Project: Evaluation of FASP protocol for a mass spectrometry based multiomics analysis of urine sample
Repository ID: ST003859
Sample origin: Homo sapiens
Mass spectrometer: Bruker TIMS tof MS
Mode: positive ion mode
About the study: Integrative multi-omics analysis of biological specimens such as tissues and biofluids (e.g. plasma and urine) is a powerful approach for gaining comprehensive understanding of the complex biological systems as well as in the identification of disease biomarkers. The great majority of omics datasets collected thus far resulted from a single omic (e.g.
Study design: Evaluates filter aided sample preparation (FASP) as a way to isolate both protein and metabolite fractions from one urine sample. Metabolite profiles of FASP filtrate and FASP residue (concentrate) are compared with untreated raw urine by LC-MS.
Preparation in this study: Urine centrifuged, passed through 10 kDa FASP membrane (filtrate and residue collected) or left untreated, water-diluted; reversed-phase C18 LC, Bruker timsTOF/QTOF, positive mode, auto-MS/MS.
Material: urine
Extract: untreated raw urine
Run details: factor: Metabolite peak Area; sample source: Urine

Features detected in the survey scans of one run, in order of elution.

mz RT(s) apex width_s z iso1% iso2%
466.192 547 1.0e4 10 - - -
464.185 547 1.7e5 10 - - -
338.228 547 4.2e4 5 1 22 4
457.198 548 3.5e4 7 1 24 4
356.238 548 2.8e4 7 1 25 -
399.196 548 2.6e4 8 1 21 5
259.187 548 2.3e4 7 - - -
223.166 548 2.3e4 8 1 17 -
241.176 548 1.5e4 8 1 15 -
314.249 548 1.4e4 7 - - -
513.292 548 1.3e4 5 1 33 8
316.234 548 1.0e4 8 1 21 -
504.273 548 1.0e4 5 1 24 -
417.206 548 1.1e4 8 1 22 6
402.280 549 2.6e4 6 1 23 5
314.228 549 2.9e5 9 1 23 -
255.207 550 1.8e4 8 1 22 -
313.212 551 9.9e3 10 - - -
349.232 551 2.3e4 5 1 25 -
565.254 551 1.9e4 5 1 32 8
525.262 552 4.7e4 10 1 36 9
560.299 552 1.3e4 5 1 36 6
507.252 552 1.2e4 10 - - -
342.169 554 1.6e4 6 1 19 -
478.164 554 1.1e4 11 - - -
365.227 555 6.8e4 10 1 23 4
541.257 555 5.0e4 5 1 29 7
347.217 555 4.1e4 10 1 26 -
329.207 555 2.5e4 10 1 24 -
563.239 555 2.0e4 10 - - -
325.103 556 1.4e4 8 - - -
331.222 557 1.9e4 10 1 22 -
411.157 559 1.0e4 7 1 19 -
358.254 560 1.5e5 6 1 26 4
465.242 563 3.1e4 8 1 33 5
447.232 563 1.8e4 8 1 27 5
274.180 563 1.8e4 5 1 18 5
271.202 563 1.7e4 9 1 19 -
257.153 563 1.7e4 5 1 18 8
464.185 564 5.7e4 8 1 29 6
288.155 564 4.1e4 8 1 18 3
602.291 565 1.0e4 8 - - -
429.221 567 2.0e4 8 1 27 -
316.244 568 9.4e4 6 1 21 3
285.177 573 3.3e4 8 1 15 -
478.200 575 2.8e4 5 1 29 -
328.243 579 1.9e5 5 1 27 4
287.196 580 3.1e4 9 - - -
476.185 580 1.3e4 12 1 30 -
316.244 582 1.3e4 4 1 29 6
361.196 584 1.2e4 8 1 25 -
509.267 584 1.1e4 10 - - -
328.243 588 3.5e4 5 1 20 -
478.201 588 3.7e4 9 1 28 -
553.286 588 2.9e4 5 1 37 10
330.259 588 2.2e4 6 1 18 4
465.242 588 2.1e4 8 1 27 -
201.052 593 6.2e4 9 1 12 -
290.098 593 4.9e4 10 1 17 3
353.097 597 1.3e4 9 1 28 -
330.259 597 4.6e4 5 1 22 4
307.197 600 8.4e4 8 - - -
329.179 600 2.5e4 8 - - -
233.077 601 1.0e4 9 - - -
451.187 602 1.1e4 5 1 25 -
555.302 603 1.2e4 5 1 47 -
635.369 603 1.8e4 6 1 39 -
308.201 604 1.8e4 8 - - -
482.232 604 1.6e4 8 1 24 -
274.270 606 7.6e5 5 1 22 3
274.738 606 1.5e4 4 - - -
403.188 608 1.0e4 11 1 28 -
318.296 610 1.7e4 5 1 23 -
230.245 610 3.9e5 5 1 18 2
342.259 611 4.8e4 5 1 23 3
555.302 613 1.4e5 5 1 36 9
290.265 616 3.5e5 5 1 20 2
244.260 618 5.4e4 5 1 17 2
355.168 618 5.1e4 9 1 19 -
687.347 618 1.1e4 8 1 41 10
272.254 620 3.7e4 5 1 23 -
254.244 620 1.8e4 4 1 15 -
237.145 624 2.1e4 10 1 16 4
257.223 626 5.2e4 10 1 24 3
302.265 627 7.7e4 6 1 21 2
535.280 631 1.9e4 10 1 32 6
194.006 638 1.1e4 10 - - -
212.017 643 4.3e4 10 - - -
167.991 644 1.5e4 10 1 11 -
209.114 645 7.2e4 11 1 15 -
251.124 645 3.5e4 7 1 18 -
269.134 645 2.3e4 10 1 20 -
467.146 646 4.1e4 11 - - -
255.207 650 6.8e4 11 1 23 -
273.217 650 4.5e4 13 1 24 -
489.239 650 4.4e4 12 1 27 6
527.289 650 3.5e4 6 1 29 6
484.283 650 2.9e4 10 1 28 6
291.228 650 2.3e4 6 - - -
431.237 651 8.4e4 13 1 30 5
449.247 652 1.5e4 8 - - -
739.467 659 1.3e4 3 1 50 15
955.489 659 1.2e4 5 1 59 19
299.233 668 1.2e4 5 1 25 3
432.304 679 1.4e4 9 - - -
414.294 679 1.1e4 10 1 33 7
470.281 687 2.2e4 9 1 29 5
448.299 687 1.1e5 10 1 34 5
288.249 687 3.2e4 8 1 21 3
250.174 690 1.3e4 11 - - -
319.222 690 1.3e4 5 1 27 -
437.208 699 1.2e4 5 - - -
304.295 700 1.0e4 5 1 21 3
422.249 719 1.4e4 6 1 31 10
425.130 737 1.5e4 10 - - -
409.156 737 2.9e4 10 1 28 6
209.114 750 1.7e4 10 - - -
354.095 788 1.8e4 21 - - -
320.251 862 1.0e4 12 1 25 5
354.095 868 1.3e4 23 1 24 -
318.236 897 1.1e4 13 1 23 -
299.157 919 3.6e4 11 1 19 -
301.137 959 2.8e4 13 1 17 4
813.672 965 1.4e4 213 - - -
758.558 1010 4.9e4 134 - - -
759.562 1012 2.4e4 131 - - -
786.589 1013 1.9e4 167 - - -
810.588 1024 1.8e4 148 - - -
385.287 1034 1.1e4 11 1 29 6
781.544 1048 1.7e4 85 - - -
832.570 1049 1.2e4 87 1 53 -
780.540 1050 3.0e4 103 - - -
808.571 1051 1.8e4 81 - - -
784.568 1051 1.2e4 115 1 34 -
760.573 1058 5.1e4 117 1 47 -
783.560 1058 3.2e4 87 - - -
487.353 1058 1.4e4 19 1 29 -
804.540 1059 2.2e4 72 1 49 -
399.302 1060 1.8e4 19 - - -
443.328 1060 1.6e4 19 1 35 5
782.556 1062 6.9e4 92 - - -
355.277 1063 1.3e4 21 1 25 6
256.260 1075 2.3e4 11 1 19 -
282.275 1089 3.9e4 11 1 24 -
304.256 1089 1.1e4 4 1 19 -
559.123 1092 1.4e4 7 1 53 35
413.318 1103 1.3e4 18 1 29 -
457.343 1104 1.2e4 20 1 31 -
442.401 1112 2.4e4 179 - - -
523.317 1126 1.6e4 7 1 31 7
415.182 1127 1.2e4 7 1 20 14
406.323 1130 3.9e4 12 1 25 5
633.141 1143 1.5e4 7 1 65 51
471.098 1151 1.3e4 9 1 27 66
413.260 1198 5.5e4 10 1 26 5
707.158 1203 1.9e4 10 1 58 49
393.292 1205 1.2e4 8 1 21 6
419.271 1219 1.6e4 124 - - -
464.382 1219 5.1e4 128 1 35 -
375.245 1219 2.2e4 111 1 25 -
686.546 1225 3.5e4 110 - - -
687.552 1234 1.1e4 103 - - -
685.543 1235 6.5e4 113 - - -
703.552 1244 5.0e4 66 - - -
704.556 1249 2.4e4 71 - - -
338.337 1249 4.1e4 12 1 28 3
360.318 1251 1.4e4 14 - - -
701.537 1259 3.3e4 66 1 49 -
838.825 1265 1.9e4 2 - - -
226.948 1266 1.1e5 2 1 5 -
430.907 1266 5.0e4 2 - - -
362.920 1266 4.8e4 2 - - -
782.555 1266 4.3e4 3 1 43 15
566.880 1266 2.5e4 2 - - -
702.852 1266 2.4e4 2 - - -
498.893 1266 2.2e4 2 - - -
90.975 1266 2.2e4 2 - - -
634.866 1266 2.1e4 2 - - -
770.839 1266 2.0e4 2 - - -
242.921 1266 1.9e4 2 - - -
158.961 1266 1.7e4 2 - - -
808.570 1266 1.5e4 3 1 42 -
780.539 1266 1.2e4 3 1 47 -
288.918 1266 1.0e4 2 - - -
760.573 1268 3.3e4 4 1 46 14
758.558 1268 1.3e4 4 1 49 -
786.588 1268 1.1e4 5 1 45 -
